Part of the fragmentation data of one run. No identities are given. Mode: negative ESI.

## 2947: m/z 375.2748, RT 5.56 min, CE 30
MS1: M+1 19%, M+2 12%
87.9901   4,
96.9690   5,
102.9566   100,
112.9854   24,
170.9438   6,
234.2521   4,
268.7605   4

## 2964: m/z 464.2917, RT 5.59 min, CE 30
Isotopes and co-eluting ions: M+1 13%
77.9618   8,
96.9596   21,
128.8556   6,
135.9296   6,
141.9110   6,
154.0397   6,
174.0604   6,
335.7461   8,
344.9162   9,
351.4196   7,
358.3088   8,
464.2915   100

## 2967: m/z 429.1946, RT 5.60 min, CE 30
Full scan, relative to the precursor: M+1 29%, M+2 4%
99.9253   11,
100.9334   100,
116.9282   5,
148.8148   7,
148.8206   8,
148.8263   7,
148.8326   23,
148.8387   6,
148.8447   8,
148.8504   6,
157.0116   12,
221.1538   5,
236.1051   5,
424.4171   5

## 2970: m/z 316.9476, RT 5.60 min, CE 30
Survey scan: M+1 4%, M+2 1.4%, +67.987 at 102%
112.9853   100,
173.4870   3

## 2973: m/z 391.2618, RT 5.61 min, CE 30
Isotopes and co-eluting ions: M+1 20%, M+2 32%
102.9562   31,
186.9290   75,
186.9386   100,
206.0068   15,
254.9265   44,
257.7154   13

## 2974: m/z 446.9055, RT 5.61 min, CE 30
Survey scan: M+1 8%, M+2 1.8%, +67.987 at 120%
146.9607   6,
174.9559   100,
242.9434   9

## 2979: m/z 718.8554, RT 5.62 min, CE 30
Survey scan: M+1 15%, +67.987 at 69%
112.9851   7,
145.1388   6,
174.9559   68,
242.9433   100,
289.1556   6,
310.9311   32,
335.3359   6,
342.6757   6,
378.9170   7,
516.0655   6,
531.7299   6,
538.1722   6,
548.5244   6,
580.9509   6

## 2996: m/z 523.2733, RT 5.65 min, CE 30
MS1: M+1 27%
96.9255   7,
112.9854   32,
123.8403   7,
177.1385   9,
262.0855   7,
307.2640   60,
391.3633   8,
472.5372   7,
523.2731   100

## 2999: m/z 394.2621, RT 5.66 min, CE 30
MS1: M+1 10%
84.8716   25,
130.0870   32,
131.0906   28,
145.9416   41,
148.8118   37,
148.8176   36,
148.8289   86,
148.8362   100,
148.8418   57,
148.8477   56,
235.1676   25,
261.7639   26,
333.0114   28,
363.1098   28

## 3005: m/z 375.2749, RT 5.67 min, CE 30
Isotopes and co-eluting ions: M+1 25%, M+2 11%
78.9585   6,
86.0218   5,
99.0838   4,
102.9566   100,
106.0960   4,
112.9855   22,
175.8592   4,
249.2403   4,
262.1339   4,
274.9325   4

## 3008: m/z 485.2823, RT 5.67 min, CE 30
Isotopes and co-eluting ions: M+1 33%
112.9853   4,
151.9210   2,
156.8942   2,
203.8270   2,
265.2655   2,
269.2480   4,
286.3192   2,
335.0117   2,
355.6677   2,
439.9792   2,
458.0822   2,
459.9988   2,
485.2836   100

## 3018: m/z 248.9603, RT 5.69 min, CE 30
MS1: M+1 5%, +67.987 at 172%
112.9854   100,
192.1973   2,
205.1582   2

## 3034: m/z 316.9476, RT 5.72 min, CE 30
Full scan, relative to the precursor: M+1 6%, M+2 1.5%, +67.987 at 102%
112.9853   100

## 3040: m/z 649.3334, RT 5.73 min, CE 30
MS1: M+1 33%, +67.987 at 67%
104.9535   25,
112.9855   100,
240.9285   17,
300.0468   11,
305.8704   10,
324.3792   10,
344.3802   10,
405.0766   12,
409.3459   12,
435.3263   21,
443.1287   10,
453.3372   61,
471.3458   12,
513.3572   34

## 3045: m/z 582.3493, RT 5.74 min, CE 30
124.9471   14,
280.9724   12,
297.2791   24,
360.7004   15,
424.3305   15,
436.3296   42,
454.3403   100,
514.3621   15

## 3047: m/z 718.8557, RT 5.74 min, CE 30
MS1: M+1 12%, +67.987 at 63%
112.9855   11,
121.8923   7,
148.8110   12,
148.8191   20,
148.8266   21,
148.8353   39,
148.8433   19,
148.8512   15,
148.8591   9,
148.8670   8,
174.9558   57,
242.9433   100,
310.9311   31,
636.9365   8

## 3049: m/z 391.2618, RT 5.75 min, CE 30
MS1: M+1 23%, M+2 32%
97.1261   14,
102.9567   35,
112.9856   19,
129.0355   13,
133.9721   12,
134.8313   12,
186.9296   62,
186.9392   100,
208.9575   16,
212.0778   14,
214.1358   13,
254.9272   33,
327.3502   14,
347.4013   13

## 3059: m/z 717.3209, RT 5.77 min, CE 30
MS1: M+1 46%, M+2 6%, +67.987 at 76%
104.9537   27,
112.9854   100,
180.9648   17,
184.2030   16,
213.0280   15,
254.8853   17,
304.7749   18,
358.1937   17,
453.3379   66,
477.3589   17,
513.3608   33,
623.4100   17,
632.0377   20

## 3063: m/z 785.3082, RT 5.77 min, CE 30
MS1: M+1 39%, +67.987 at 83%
112.9854   100,
148.8103   25,
148.8165   25,
148.8222   30,
148.8279   34,
148.8346   84,
148.8405   30,
148.8463   28,
148.8520   32,
180.9731   18,
228.9787   20,
453.3364   21,
463.7878   20,
581.3428   27

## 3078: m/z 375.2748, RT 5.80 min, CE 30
78.9588   7,
83.0200   5,
87.0487   4,
102.9566   100,
107.9358   5,
112.9852   18,
151.0961   5,
170.9444   6,
176.8183   5,
180.8121   4,
259.9994   5

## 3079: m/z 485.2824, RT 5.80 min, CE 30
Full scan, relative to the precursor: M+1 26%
112.9853   4,
148.8093   4,
148.8155   5,
148.8220   7,
148.8286   8,
148.8362   10,
148.8427   5,
148.8490   5,
148.8556   4,
194.9060   3,
269.2486   14,
319.7384   3,
474.5764   3,
485.2845   100

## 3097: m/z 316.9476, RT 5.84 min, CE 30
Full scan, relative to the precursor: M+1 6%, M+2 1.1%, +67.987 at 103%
112.9853   100

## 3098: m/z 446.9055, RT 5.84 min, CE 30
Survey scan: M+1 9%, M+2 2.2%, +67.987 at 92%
146.9610   4,
174.9559   100,
242.9434   10

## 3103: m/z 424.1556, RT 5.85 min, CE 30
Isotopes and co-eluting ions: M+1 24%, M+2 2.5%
79.0942   2,
84.9383   7,
99.9256   71,
100.9334   100,
115.9203   3,
116.9283   22,
124.0761   2,
144.9230   14,
317.1580   4,
335.1675   5,
340.2410   3,
343.1378   6,
361.1481   8,
379.1581   44

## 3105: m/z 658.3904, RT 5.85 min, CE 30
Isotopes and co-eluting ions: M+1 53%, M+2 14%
99.9255   8,
100.9332   5,
112.9849   4,
116.9283   18,
317.1573   7,
335.1684   9,
343.1360   6,
361.1476   13,
379.1580   100,
379.1856   3

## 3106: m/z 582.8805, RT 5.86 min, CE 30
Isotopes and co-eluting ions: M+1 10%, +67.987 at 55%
174.9558   100,
194.7691   4,
242.9434   73,
279.2330   8,
280.2358   6,
297.2791   6,
310.9300   8,
312.9020   3,
406.9637   4,
418.7793   4,
436.3288   4,
454.3408   10

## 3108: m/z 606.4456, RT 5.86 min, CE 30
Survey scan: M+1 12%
112.9858   7,
145.9303   8,
180.9464   7,
211.1336   10,
293.2120   15,
294.2156   23,
307.1882   8,
311.2226   12,
312.2258   18,
381.1734   10,
425.1650   7,
453.2850   7,
588.4359   13,
606.4457   100

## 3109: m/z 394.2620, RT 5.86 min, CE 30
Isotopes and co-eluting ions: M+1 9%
113.8784   59,
130.0872   69,
131.0905   56,
145.9414   100,
165.9830   62,
180.9243   53,
189.9309   80,
334.2334   58

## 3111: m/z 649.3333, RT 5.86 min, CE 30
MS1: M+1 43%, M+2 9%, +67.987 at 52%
112.9852   83,
148.8112   32,
148.8183   40,
148.8257   42,
148.8337   100,
148.8414   42,
148.8487   40,
148.8560   26,
240.9284   20,
279.2340   20,
435.3265   25,
453.3372   53,
513.3585   43,
581.3471   21

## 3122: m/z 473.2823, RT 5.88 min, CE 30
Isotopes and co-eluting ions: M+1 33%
82.0260   3,
101.0085   2,
105.0018   2,
131.0153   2,
140.9787   3,
177.8206   2,
420.2828   3,
473.2824   100

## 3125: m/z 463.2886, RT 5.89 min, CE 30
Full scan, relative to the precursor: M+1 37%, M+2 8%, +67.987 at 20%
78.9585   9,
96.9596   21,
112.9853   5,
146.9383   8,
174.9557   32,
190.9285   9,
442.8221   5,
444.7805   5,
463.2885   100

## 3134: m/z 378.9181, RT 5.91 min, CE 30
84.9385   8,
99.9256   11,
100.9334   12,
116.9283   31,
146.9610   16,
174.9559   100,
317.1574   5,
335.1692   4,
343.1379   3,
361.1488   4

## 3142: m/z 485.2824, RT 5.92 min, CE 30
112.9853   8,
163.9168   4,
164.8464   4,
230.9779   9,
241.0002   5,
248.9887   11,
259.2564   4,
269.2485   14,
288.9999   6,
307.0107   9,
309.0055   7,
367.0273   13,
387.0345   5,
485.2847   100

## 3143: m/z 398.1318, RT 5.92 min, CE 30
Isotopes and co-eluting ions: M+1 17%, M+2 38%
99.9256   41,
103.9125   57,
118.8996   69,
119.9075   33,
135.9025   27,
148.8170   34,
148.8244   44,
148.8325   100,
148.8409   46,
148.8483   42,
148.8559   30,
188.8023   27,
362.1556   84,
398.1328   30

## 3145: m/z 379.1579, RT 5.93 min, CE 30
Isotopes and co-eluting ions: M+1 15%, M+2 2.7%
84.9385   18,
99.9256   40,
100.9334   32,
116.9283   100,
146.9610   13,
174.9559   58,
317.1575   14,
335.1685   14,
343.1371   9,
361.1478   7,
379.1580   41

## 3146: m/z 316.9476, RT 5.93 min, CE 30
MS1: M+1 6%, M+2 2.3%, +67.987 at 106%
112.9853   100

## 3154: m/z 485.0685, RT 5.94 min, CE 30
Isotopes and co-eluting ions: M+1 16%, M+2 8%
112.1161   28,
112.9851   80,
127.8789   30,
145.0124   30,
154.9898   36,
199.1889   28,
230.9775   35,
248.9884   100,
269.2488   45,
283.6966   33,
307.0095   65,
367.0296   63,
385.0395   39,
394.7518   31

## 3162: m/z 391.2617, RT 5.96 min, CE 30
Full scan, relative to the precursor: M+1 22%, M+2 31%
102.9564   22,
186.9289   88,
186.9386   100,
223.8590   12,
254.9275   24,
352.2900   14

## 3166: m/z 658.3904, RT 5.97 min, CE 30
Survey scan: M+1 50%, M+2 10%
84.9383   3,
99.9252   8,
100.9331   6,
106.8789   2,
112.9853   4,
116.9283   17,
248.9612   2,
317.1581   5,
334.1590   2,
335.1676   6,
343.1375   7,
361.1455   12,
379.1580   100,
506.7429   2

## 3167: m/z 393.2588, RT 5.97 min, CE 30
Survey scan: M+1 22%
88.1002   21,
125.9948   22,
130.0871   100,
153.8285   21,
169.1865   22,
194.8223   22,
202.0904   22,
232.7784   30,
242.1932   24,
261.9900   25,
277.8474   22,
325.1840   32,
338.9221   22,
361.1698   29

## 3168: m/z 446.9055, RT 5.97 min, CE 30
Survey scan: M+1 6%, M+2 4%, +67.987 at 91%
146.9608   6,
174.9558   100,
242.9431   8,
379.1593   3

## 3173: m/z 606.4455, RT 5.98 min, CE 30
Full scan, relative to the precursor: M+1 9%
145.9307   16,
171.1030   11,
211.1343   16,
212.1378   10,
265.2233   8,
293.2126   18,
294.2163   22,
311.2213   13,
312.2272   18,
335.9434   8,
408.2260   11,
528.3315   9,
588.4383   9,
606.4449   100

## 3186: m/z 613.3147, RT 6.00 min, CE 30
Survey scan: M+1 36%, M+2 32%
147.8561   37,
174.9557   42,
198.2054   33,
227.0640   36,
240.9496   33,
365.1693   38,
370.9343   38,
409.1904   100

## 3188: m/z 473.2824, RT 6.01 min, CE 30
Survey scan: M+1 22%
81.9402   3,
260.2883   3,
268.2733   4,
367.7519   3,
406.3689   3,
406.4068   5,
473.2819   100

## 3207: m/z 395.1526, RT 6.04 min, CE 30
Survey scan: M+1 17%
100.9333   25,
146.9385   49,
148.8129   10,
148.8203   16,
148.8267   19,
148.8345   42,
148.8416   20,
148.8487   17,
148.8559   15,
148.8628   10,
174.9558   28,
190.9281   12,
345.1523   24,
363.1628   100

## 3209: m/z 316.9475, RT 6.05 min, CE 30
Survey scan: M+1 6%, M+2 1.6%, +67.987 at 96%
112.9853   100

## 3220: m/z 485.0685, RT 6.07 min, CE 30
77.9156   58,
83.9667   66,
112.9855   100,
136.9258   68,
240.9998   70,
248.9893   93,
289.0003   64,
303.1154   65,
316.9855   66,
428.4232   74

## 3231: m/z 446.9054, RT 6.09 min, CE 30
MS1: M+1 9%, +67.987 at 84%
146.9611   5,
174.9559   100,
242.9435   8

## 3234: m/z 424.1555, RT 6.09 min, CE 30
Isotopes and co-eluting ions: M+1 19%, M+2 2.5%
84.9904   8,
85.0547   5,
99.9256   73,
100.9334   100,
116.9281   35,
144.9229   15,
199.1512   6,
317.1562   7,
328.8048   7,
335.1691   8,
378.4098   6,
379.1580   45

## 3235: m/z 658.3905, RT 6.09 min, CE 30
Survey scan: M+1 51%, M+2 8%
93.8575   5,
99.9255   10,
100.9335   9,
112.9854   6,
116.9280   19,
129.1297   5,
203.0393   6,
212.7663   5,
335.1681   5,
343.1367   7,
361.1455   12,
379.1579   100,
393.0195   5,
454.4625   6

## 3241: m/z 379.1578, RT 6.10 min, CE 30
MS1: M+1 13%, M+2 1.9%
84.9385   9,
99.9256   27,
100.9334   21,
116.9283   59,
118.9656   3,
133.0371   2,
146.9608   21,
174.9559   100,
317.1582   8,
335.1692   5,
343.1377   6,
361.1479   4,
379.1577   24

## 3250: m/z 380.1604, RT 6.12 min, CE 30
84.9380   15,
85.9386   15,
99.9256   100,
100.9257   22,
100.9331   24,
101.9334   19,
116.9283   66,
117.9282   43,
126.9321   15,
174.9561   16,
175.9590   18,
357.9441   15,
362.1491   15,
380.1602   38

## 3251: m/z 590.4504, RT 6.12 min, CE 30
75.0244   8,
80.9136   9,
112.9852   32,
272.8767   10,
373.7477   10,
384.7336   11,
394.2368   11,
484.8790   10,
567.6863   11,
572.4412   18,
590.4498   100

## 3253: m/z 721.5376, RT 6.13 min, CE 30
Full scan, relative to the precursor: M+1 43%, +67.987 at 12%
88.0202   17,
93.0112   16,
94.9012   19,
107.1100   17,
127.0508   35,
145.0613   22,
167.1912   17,
233.0461   20,
358.0573   19,
374.7405   19,
439.2804   25,
458.2616   20,
721.5341   100

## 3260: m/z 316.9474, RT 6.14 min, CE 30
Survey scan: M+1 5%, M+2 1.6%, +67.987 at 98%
112.9853   100

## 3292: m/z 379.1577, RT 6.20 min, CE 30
84.9383   7,
99.9257   10,
100.9334   12,
116.9283   33,
142.0970   2,
146.9609   20,
174.9559   100,
179.1082   2,
317.1576   5,
335.1691   4,
343.1361   3,
361.1489   4,
367.1664   2,
379.1589   10

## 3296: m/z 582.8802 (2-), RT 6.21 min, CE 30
100.1567   3,
137.5291   3,
155.7720   3,
173.4841   7,
173.4930   5,
174.9559   66,
226.9648   3,
242.9433   100,
254.1341   3,
297.2798   5,
310.9306   21,
364.6678   3,
522.3557   3,
1073.3198   3

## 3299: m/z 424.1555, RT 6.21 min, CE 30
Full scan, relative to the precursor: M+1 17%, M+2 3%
84.9905   7,
99.9256   85,
100.9334   100,
111.9613   7,
116.9283   24,
124.9162   7,
144.9235   15,
271.9425   8,
339.7199   7,
343.1378   7,
374.3500   7,
379.1582   36,
417.8353   7

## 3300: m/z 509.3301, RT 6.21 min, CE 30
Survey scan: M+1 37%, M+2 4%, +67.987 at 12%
96.9596   5,
96.9690   2,
174.9554   4,
278.9908   1,
304.9132   4,
334.1299   1,
371.8987   1,
407.9702   2,
509.3303   100

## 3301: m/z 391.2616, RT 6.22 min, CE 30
84.1206   14,
102.9565   28,
112.9854   18,
166.2163   17,
186.9291   59,
186.9385   100,
254.9268   37,
364.8469   16,
371.8065   17

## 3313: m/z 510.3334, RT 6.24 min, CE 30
75.0559   3,
167.2065   3,
339.1291   3,
458.3769   3,
510.3331   100

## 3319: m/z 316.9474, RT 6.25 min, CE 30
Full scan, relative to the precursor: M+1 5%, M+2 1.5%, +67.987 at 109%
112.9853   100

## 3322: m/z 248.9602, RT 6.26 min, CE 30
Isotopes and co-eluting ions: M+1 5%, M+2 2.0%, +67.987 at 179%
84.9905   3,
110.6230   2,
112.9854   100,
123.6108   2,
130.1931   3,
155.5540   3,
173.4895   11

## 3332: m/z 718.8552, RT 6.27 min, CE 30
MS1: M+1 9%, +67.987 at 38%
148.8091   19,
148.8152   22,
148.8214   22,
148.8271   19,
148.8341   63,
148.8403   21,
148.8463   25,
148.8524   23,
174.9557   63,
242.9432   100,
310.9311   24,
451.9655   11,
612.8969   11,
633.1351   14

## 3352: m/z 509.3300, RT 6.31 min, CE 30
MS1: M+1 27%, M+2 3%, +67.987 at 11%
96.9595   5,
96.9694   2,
120.8435   2,
171.0848   2,
174.9556   6,
267.0912   1,
304.9131   5,
509.3300   100

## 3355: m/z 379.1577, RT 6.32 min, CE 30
84.9383   4,
99.9254   8,
100.9333   7,
116.9284   19,
146.9610   20,
174.9558   100,
298.1787   2,
335.1695   3,
379.1587   10

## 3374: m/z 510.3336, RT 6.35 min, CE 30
90.7749   5,
96.9598   6,
173.4828   24,
173.4924   30,
217.5697   6,
253.4426   6,
299.3947   6,
396.5056   6,
426.7383   6,
510.3335   100

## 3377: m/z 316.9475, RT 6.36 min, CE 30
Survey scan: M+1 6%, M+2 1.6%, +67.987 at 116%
112.9854   100,
173.4871   2

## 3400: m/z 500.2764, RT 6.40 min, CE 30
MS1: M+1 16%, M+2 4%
79.9570   4,
80.9647   1,
283.2640   20,
284.2675   46,
420.3203   2,
500.2765   100

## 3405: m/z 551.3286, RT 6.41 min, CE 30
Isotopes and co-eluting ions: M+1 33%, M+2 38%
125.8424   14,
200.0004   14,
274.0036   13,
277.1228   100,
281.2132   14,
340.4134   13

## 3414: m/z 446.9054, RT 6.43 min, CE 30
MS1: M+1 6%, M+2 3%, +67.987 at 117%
146.9609   6,
174.9559   100,
242.9432   9

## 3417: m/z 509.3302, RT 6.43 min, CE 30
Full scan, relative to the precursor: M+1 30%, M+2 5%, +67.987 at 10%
92.0866   2,
96.9598   6,
174.9557   9,
249.2620   2,
280.2379   3,
304.9140   10,
393.0773   2,
463.2961   3,
509.3304   100

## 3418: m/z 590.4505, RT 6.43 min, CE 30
112.9854   29,
113.9883   6,
144.8783   6,
291.3004   6,
406.9977   7,
532.6140   7,
572.4431   14,
590.4503   100

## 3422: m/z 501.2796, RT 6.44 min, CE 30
81.9527   2,
92.9275   7,
102.9564   6,
117.0528   2,
186.1850   2,
228.9026   4,
283.2640   40,
284.2674   17,
285.2708   19,
358.3696   2,
501.2738   100

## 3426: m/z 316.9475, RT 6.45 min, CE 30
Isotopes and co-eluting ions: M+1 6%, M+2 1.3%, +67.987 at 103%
112.9853   100

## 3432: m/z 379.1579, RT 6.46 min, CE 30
84.9385   2,
99.9255   6,
100.9335   4,
116.9283   13,
146.9609   21,
174.9559   100,
323.1788   2,
379.1589   5

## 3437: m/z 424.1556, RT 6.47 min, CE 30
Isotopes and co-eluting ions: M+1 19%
76.0066   11,
88.0474   11,
99.9255   72,
100.9334   100,
116.9281   31,
124.1221   10,
144.9230   17,
149.8094   11,
323.3265   14,
335.1677   13,
379.1580   46,
407.8156   13

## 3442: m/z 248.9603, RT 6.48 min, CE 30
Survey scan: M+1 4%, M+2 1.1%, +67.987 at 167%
112.9854   100,
179.0152   2,
188.8486   2

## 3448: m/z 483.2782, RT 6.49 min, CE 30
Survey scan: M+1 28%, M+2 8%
120.9574   4,
130.8644   4,
134.9832   5,
142.9035   5,
283.2645   22,
292.8110   4,
405.8373   4,
411.0672   4,
425.7454   4,
483.2784   100

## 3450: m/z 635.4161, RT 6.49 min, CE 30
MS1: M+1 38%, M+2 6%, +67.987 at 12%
85.0152   46,
226.9657   100,
269.9085   48,
521.2559   62,
547.4243   48,
576.0346   50

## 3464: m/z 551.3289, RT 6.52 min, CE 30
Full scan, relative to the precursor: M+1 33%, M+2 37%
112.9850   35,
148.8105   40,
148.8177   41,
148.8253   50,
148.8335   100,
148.8410   52,
148.8483   41,
148.8557   32,
148.8771   22,
157.9638   24,
174.0633   21,
226.7652   21,
277.1228   85,
323.7370   24

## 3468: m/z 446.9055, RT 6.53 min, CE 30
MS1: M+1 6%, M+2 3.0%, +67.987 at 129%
146.9609   5,
174.9559   100,
242.9432   9

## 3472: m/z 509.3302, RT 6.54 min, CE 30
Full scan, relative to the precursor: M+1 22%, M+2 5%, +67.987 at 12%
86.9835   3,
96.9598   6,
162.1709   3,
174.9558   10,
196.1575   3,
231.0876   4,
304.9149   9,
509.3304   100

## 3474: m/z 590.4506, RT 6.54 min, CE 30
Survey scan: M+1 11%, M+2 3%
84.9645   6,
99.9680   9,
112.9851   21,
156.8129   6,
248.9593   9,
398.1651   8,
572.4388   14,
590.4504   100

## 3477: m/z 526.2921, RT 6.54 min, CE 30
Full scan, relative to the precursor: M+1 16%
91.9154   4,
129.8849   5,
178.0152   5,
211.0445   5,
309.2796   19,
310.2834   39,
389.4262   5,
460.3168   6,
480.6942   5,
526.2924   100

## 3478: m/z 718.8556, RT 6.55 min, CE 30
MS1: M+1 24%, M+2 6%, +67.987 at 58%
98.9845   11,
112.9851   10,
174.9556   78,
242.9434   100,
253.7836   9,
255.7235   10,
265.9504   11,
310.9308   41,
328.8411   9,
400.0357   11,
407.1294   11,
521.7214   12

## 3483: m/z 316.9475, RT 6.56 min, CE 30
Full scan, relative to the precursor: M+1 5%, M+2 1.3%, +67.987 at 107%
112.9854   100

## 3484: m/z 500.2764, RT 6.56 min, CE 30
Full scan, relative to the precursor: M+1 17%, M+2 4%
79.9571   3,
80.9650   2,
122.0180   1,
281.0146   1,
283.2640   22,
284.2676   41,
286.3507   1,
420.3200   1,
500.2765   100

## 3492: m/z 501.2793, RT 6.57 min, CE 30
92.9278   19,
100.9972   4,
102.9564   14,
162.1934   4,
189.0468   4,
198.0443   4,
228.9025   13,
283.2642   43,
284.2677   17,
285.2702   13,
308.1461   4,
453.2981   4,
468.1342   4,
501.2748   100

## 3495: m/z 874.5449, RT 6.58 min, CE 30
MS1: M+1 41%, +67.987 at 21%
174.8996   12,
219.8276   10,
279.2326   100,
290.7702   10,
291.1969   17,
321.8697   12,
421.1303   12,
429.2674   12,
442.4214   11,
478.3904   11,
516.6251   11,
726.3115   13

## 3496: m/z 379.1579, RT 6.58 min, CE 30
99.9255   5,
100.9333   4,
116.9283   13,
146.9609   22,
148.8131   3,
148.8204   7,
148.8276   8,
148.8361   12,
148.8435   6,
148.8510   5,
148.8582   3,
174.9559   100,
286.1719   3,
379.1585   7

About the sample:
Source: Helicoverpa armigera
MS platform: Thermo Fusion Tribrid Orbitrap
Study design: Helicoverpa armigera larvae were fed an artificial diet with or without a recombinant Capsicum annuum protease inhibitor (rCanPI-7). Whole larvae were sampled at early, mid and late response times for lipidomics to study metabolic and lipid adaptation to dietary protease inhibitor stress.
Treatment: artificial diet (control)
Time: early response (0.5-6 h)
Material: whole larvae
Method: negative mode
Medium: artificial diet
Dataset: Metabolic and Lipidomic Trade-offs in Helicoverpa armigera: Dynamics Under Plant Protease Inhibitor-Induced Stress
